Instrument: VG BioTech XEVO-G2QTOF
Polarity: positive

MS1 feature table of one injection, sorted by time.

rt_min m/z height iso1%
9.56 355.106 1.8e2 -
9.56 114.020 1.2e2 -
9.57 149.930 2.3e2 -
9.57 110.018 1.6e2 -
9.57 160.095 1.5e2 -
9.57 297.243 1.4e2 -
9.57 279.234 2.7e2 -
9.57 355.096 1.5e2 -
9.57 284.913 1.4e2 -
9.58 148.059 2.0e2 -
9.58 176.091 1.7e2 -
9.58 151.035 1.5e2 -
9.58 354.407 3.5e2 -
9.59 140.997 2.0e2 -
9.59 153.129 1.2e2 -
9.60 190.958 1.7e2 -
9.60 139.989 4.5e2 -
9.60 186.978 2.0e2 -
9.60 91.504 3.0e2 -
9.61 281.246 1.8e2 -
9.61 148.061 2.2e2 -
9.61 223.983 1.5e2 -
9.62 224.166 2.6e2 -
9.62 648.206 2.2e2 -
9.62 355.413 2.0e2 -
9.62 251.139 1.9e2 -
9.62 283.268 1.4e2 -
9.62 355.106 1.8e2 -
9.62 165.980 1.4e2 -
9.63 188.960 1.6e2 -
9.63 354.401 1.8e2 -
9.63 381.082 1.7e2 -
9.64 171.145 1.5e2 -
9.64 142.121 2.1e2 -
9.64 279.234 1.9e2 -
9.64 110.018 1.4e2 -
9.66 149.929 1.8e2 -
9.66 335.196 1.5e2 -
9.66 188.957 1.3e2 -
9.66 255.233 3.0e2 -
9.66 91.506 2.2e2 -
9.66 153.130 1.2e2 -
9.67 141.984 2.7e2 -
9.67 182.960 1.7e2 -
9.67 393.062 1.5e2 -
9.67 91.009 1.2e2 -
9.67 112.518 3.6e2 -
9.67 151.035 1.6e2 -
9.67 381.077 1.3e2 -
9.68 176.092 1.3e2 -
9.70 113.017 3.5e2 -
9.70 91.503 2.5e2 -
9.70 149.932 1.3e2 -
9.70 224.164 3.3e2 -
9.71 153.123 1.2e2 -
9.72 195.993 1.4e2 -
9.72 158.958 1.2e2 -
9.73 132.530 1.5e2 -
9.73 281.248 2.2e2 -
9.73 147.933 1.8e2 -
9.73 160.984 1.5e2 -
9.74 190.958 1.4e2 -
9.74 355.098 1.4e2 -
9.74 648.219 2.0e2 -
9.74 355.107 1.6e2 -
9.74 140.991 1.6e2 -
9.75 139.987 5.7e2 -
9.75 450.107 1.6e2 -
9.75 227.201 1.5e2 -
9.75 156.991 1.6e2 -
9.75 112.522 1.5e2 -
9.76 354.411 1.4e2 -
9.76 148.058 1.2e2 -
9.76 130.049 2.7e2 -
9.76 186.956 1.4e2 -
9.76 160.983 1.5e2 -
9.76 281.242 1.4e2 -
9.77 153.130 1.3e2 -
9.77 110.019 2.2e2 -
9.78 223.988 2.3e2 -
9.78 113.101 1.4e2 -
9.78 130.046 1.2e2 -
9.78 279.232 2.4e2 -
9.78 149.928 1.3e2 -
9.79 186.982 2.2e2 -
9.79 283.262 1.3e2 -
9.79 355.105 2.0e2 -
9.79 277.178 1.6e2 -
9.79 94.046 1.4e2 -
9.80 399.252 2.0e2 -
9.80 140.996 1.6e2 -
9.80 279.230 2.3e2 -
9.81 147.932 1.6e2 -
9.82 110.019 2.3e2 -
9.82 186.976 1.8e2 -
9.82 224.162 3.0e2 -
9.82 158.986 1.4e2 -
9.82 91.502 3.3e2 -
9.82 142.122 2.7e2 -
9.82 141.987 2.3e2 -
9.82 281.250 1.7e2 -
9.82 141.958 1.4e2 -
9.83 131.533 2.5e2 -
9.83 648.205 2.0e2 -
9.83 496.339 4.9e2 -
9.83 284.909 1.7e2 -
9.83 115.958 1.2e2 -
9.84 186.981 3.6e2 -
9.84 223.985 2.4e2 -
9.84 176.090 1.2e2 -
9.84 151.035 1.6e2 -
9.84 199.166 1.3e2 -
9.84 188.961 2.6e2 -
9.85 281.245 2.8e2 -
9.85 142.989 1.5e2 -
9.88 139.986 4.7e2 -
9.88 449.106 3.1e2 -
9.88 283.254 1.2e2 -
9.88 129.056 1.3e2 -
9.88 153.134 1.5e2 -
9.88 110.021 1.4e2 -
9.88 295.220 1.4e2 -
9.89 223.983 1.5e2 -
9.89 153.129 1.2e2 -
9.89 149.927 1.2e2 -
9.90 496.346 1.5e2 -
9.90 94.045 2.1e2 -
9.90 143.958 1.2e2 -
9.90 158.989 1.5e2 -
9.90 160.981 1.4e2 -
9.91 182.965 1.4e2 -
9.91 187.984 1.3e2 -
9.92 449.110 3.3e2 -
9.92 279.227 1.8e2 -
9.92 160.094 1.3e2 -
9.92 255.232 3.9e2 -
9.92 148.058 1.3e2 -
9.92 158.960 1.2e2 -
9.93 279.233 2.7e2 -
9.93 223.987 1.5e2 -
9.94 255.230 2.1e2 -
9.94 251.141 1.4e2 -
9.94 176.093 1.5e2 -
9.95 450.112 1.7e2 -
9.95 353.090 1.3e2 -
9.96 113.018 3.1e2 -
9.96 190.955 1.5e2 -
9.96 142.121 1.9e2 -
9.97 648.216 1.5e2 -
9.97 284.910 1.3e2 -
9.97 449.100 2.4e2 -
9.97 223.982 1.4e2 -
9.98 224.164 3.7e2 -
9.98 186.982 3.5e2 -
9.98 101.070 1.7e2 -
9.98 148.063 1.4e2 -
9.98 279.229 1.5e2 -
9.98 251.139 1.6e2 -
9.98 149.930 1.3e2 -
9.99 188.961 1.3e2 -
9.99 158.961 1.2e2 -
9.99 147.932 1.3e2 -
10.00 176.087 1.7e2 -
10.00 147.927 1.6e2 -
10.00 113.015 3.3e2 -
10.00 186.978 2.2e2 -
10.01 255.223 1.7e2 -
10.01 148.063 1.6e2 -
10.02 279.153 2.0e2 -
10.02 317.109 1.3e2 -
10.02 185.987 1.2e2 -
10.02 142.125 2.0e2 -
10.02 153.128 1.5e2 -
10.02 140.994 2.5e2 -
10.05 94.044 2.9e2 -
10.05 182.961 2.0e2 -
10.05 147.928 1.6e2 -
10.05 128.107 1.4e2 -
10.05 195.997 1.3e2 -
10.05 106.085 1.3e2 -
10.05 283.263 2.3e2 -
10.05 195.991 2.2e2 -
10.05 381.078 2.1e2 -
10.06 190.955 1.6e2 -
10.06 648.226 1.3e2 -
10.06 279.160 3.7e2 -
10.06 251.140 1.5e2 -
10.06 354.088 1.2e2 -
10.07 317.116 3.0e2 -
10.07 301.142 1.6e2 -
10.07 141.983 2.9e2 -
10.07 160.098 2.2e2 -
10.08 205.088 2.3e2 -
10.08 114.015 1.7e2 -
10.08 132.529 1.3e2 -
10.09 449.099 2.9e2 -
10.09 279.227 2.4e2 -
10.09 223.988 2.6e2 -
10.10 142.122 2.4e2 -
10.10 158.960 1.6e2 -
10.10 151.035 1.4e2 -
10.10 281.247 1.3e2 -
10.10 178.989 1.2e2 -
10.10 99.511 1.2e2 -
10.11 91.502 2.5e2 -
10.11 130.047 2.2e2 -
10.11 450.118 1.2e2 -
10.12 317.113 2.4e2 -
10.12 188.958 1.8e2 -
10.12 158.986 1.8e2 -
10.12 150.026 1.3e2 -
10.13 156.989 2.6e2 -
10.13 140.995 2.3e2 -
10.13 147.932 1.4e2 -
10.13 171.147 1.3e2 -
10.14 195.991 1.6e2 -
10.14 355.102 2.5e2 -
10.14 127.040 1.5e2 -
10.14 149.931 1.4e2 -
10.14 132.532 1.3e2 -
10.14 114.017 1.2e2 -
10.14 281.240 1.2e2 -
10.15 130.046 2.3e2 -
10.15 142.991 1.2e2 -
10.15 90.507 5.6e2 -
10.15 91.504 2.4e2 -
10.15 94.044 1.8e2 -
10.15 137.962 1.4e2 -
10.16 449.105 4.5e2 -
10.16 109.521 1.3e2 -
10.16 381.080 1.3e2 -
10.16 151.033 2.3e2 -
10.16 160.094 1.5e2 -
10.17 355.096 1.6e2 -
10.17 284.913 1.6e2 -
10.17 182.961 1.7e2 -
10.17 188.955 1.4e2 -
10.17 184.992 3.0e2 -
10.17 279.236 1.9e2 -
10.17 240.159 1.5e2 -
10.18 90.500 1.5e2 -
10.18 147.929 1.2e2 -
10.19 255.229 2.1e2 -
10.19 224.165 4.6e2 -
10.19 176.090 2.4e2 -
10.19 156.989 2.1e2 -
10.19 251.142 1.7e2 -
10.19 321.216 1.2e2 -
10.22 112.518 3.7e2 -
10.22 160.097 2.6e2 -
10.22 110.019 2.6e2 -
10.22 267.268 2.1e2 -
10.22 449.097 1.3e2 -
10.23 160.986 1.2e2 -
10.23 113.016 4.2e2 -
10.23 223.989 3.5e2 -
10.23 131.532 3.1e2 -
10.23 195.995 1.7e2 -
10.23 128.105 1.3e2 -
10.23 450.103 1.2e2 -
10.24 141.984 2.3e2 -
10.24 147.928 1.6e2 -
10.24 158.984 1.3e2 -
10.24 223.983 2.3e2 -
10.24 91.506 1.8e2 -
10.24 101.070 1.7e2 -
10.25 94.046 2.2e2 -
10.26 188.957 2.0e2 -
10.26 186.980 4.0e2 -
10.26 449.110 3.1e2 -
10.27 141.987 2.2e2 -
10.27 284.908 1.5e2 -
10.27 149.928 1.3e2 -
10.27 355.106 2.0e2 -
10.27 649.217 1.3e2 -
10.28 284.911 2.2e2 -
10.28 149.930 1.4e2 -
10.28 113.516 1.2e2 -
10.29 148.060 2.4e2 -
10.29 153.127 2.0e2 -
10.29 99.513 1.8e2 -
10.29 268.082 1.4e2 -
10.29 140.994 2.2e2 -
10.29 381.084 2.0e2 -
10.29 147.076 1.4e2 -
10.30 156.988 2.4e2 -
10.30 151.036 1.9e2 -
10.30 158.984 1.6e2 -
10.30 114.015 1.4e2 -
10.30 147.929 1.3e2 -
10.30 160.024 1.2e2 -
10.30 284.262 1.7e2 -
10.30 195.990 1.3e2 -
10.30 355.097 2.1e2 -
10.30 164.042 1.5e2 -
10.31 297.239 1.5e2 -
10.31 648.210 1.5e2 -
10.31 240.154 1.3e2 -
10.31 153.960 1.3e2 -
10.32 182.961 1.9e2 -
10.32 112.521 1.8e2 -
10.32 255.232 1.4e2 -
10.32 171.147 2.3e2 -
10.32 251.137 2.2e2 -
10.32 94.045 2.4e2 -
10.32 176.090 2.0e2 -
10.33 223.981 2.2e2 -
10.33 110.019 1.9e2 -
10.33 321.222 1.4e2 -
10.33 160.098 1.9e2 -
10.33 190.957 1.6e2 -
10.34 147.932 1.8e2 -
10.34 449.097 1.5e2 -
10.34 449.106 2.9e2 -
10.34 142.122 3.4e2 -
10.34 279.228 1.5e2 -
10.35 255.229 1.7e2 -
10.37 90.510 2.0e2 -
10.37 188.959 1.6e2 -
10.37 149.931 1.3e2 -
10.40 223.988 3.4e2 -
10.40 224.161 4.0e2 -
10.40 160.099 1.9e2 -
10.40 355.107 1.8e2 -
10.41 381.093 1.3e2 -
10.41 176.090 1.9e2 -
10.41 128.106 1.7e2 -
10.42 381.078 2.4e2 -
10.42 190.959 1.3e2 -
10.42 188.954 1.4e2 -
10.42 321.215 1.2e2 -
10.42 225.195 1.3e2 -
10.42 102.033 1.3e2 -
10.42 284.264 1.3e2 -
10.43 148.060 2.6e2 -
10.43 140.993 2.0e2 -
10.44 139.987 5.5e2 -
10.44 301.217 2.4e2 -
10.44 355.112 1.8e2 -
10.44 153.132 1.7e2 -
10.44 267.264 1.3e2 -
10.45 449.107 4.7e2 28
10.45 186.981 4.1e2 -
10.45 281.248 1.6e2 -
10.46 147.932 1.7e2 -
10.46 143.957 1.4e2 -
10.46 156.986 1.3e2 -
10.46 255.232 2.2e2 -
10.46 110.019 2.1e2 -
10.46 101.071 1.8e2 -
10.47 255.207 3.7e2 -
10.47 178.992 1.4e2 -
10.47 142.991 1.2e2 -
10.47 171.144 1.2e2 -
10.47 91.502 3.4e2 -
10.48 173.130 3.4e2 -
10.48 284.915 1.9e2 -
10.48 149.930 1.6e2 -
10.48 355.098 2.0e2 -
10.48 131.533 3.0e2 -
10.49 173.132 4.2e2 -
10.49 139.988 4.2e2 -
10.49 110.022 2.0e2 -
10.49 153.125 1.2e2 -
10.50 267.267 2.2e2 -
10.50 132.530 1.4e2 -
10.50 141.982 3.7e2 -
10.50 131.535 3.0e2 -
10.50 112.518 3.0e2 -
10.50 140.993 2.2e2 -
10.50 301.213 2.0e2 -
10.50 149.933 1.4e2 -
10.51 147.931 1.9e2 -
10.51 101.070 2.3e2 -
10.52 156.990 2.5e2 -
10.52 130.050 3.8e2 -
10.52 281.244 2.1e2 -
10.52 147.927 1.7e2 -
10.53 148.057 1.5e2 -
10.54 284.267 2.0e2 -
10.54 91.504 2.9e2 -
10.54 182.961 2.2e2 -
10.54 297.243 1.8e2 -
10.54 354.087 1.2e2 -
10.57 139.987 4.8e2 -
10.57 113.016 4.1e2 -
10.57 91.501 3.1e2 -
10.57 99.510 2.3e2 -
10.57 91.005 1.8e2 -
10.57 158.986 1.5e2 -
10.57 112.523 1.4e2 -
10.57 171.146 1.9e2 -
10.58 223.986 2.8e2 -
10.58 142.122 1.9e2 -
10.58 188.956 1.8e2 -
10.58 112.516 1.5e2 -
10.58 149.929 1.3e2 -
10.58 85.076 1.7e2 -
10.58 111.118 1.3e2 -
10.58 355.099 3.0e2 -
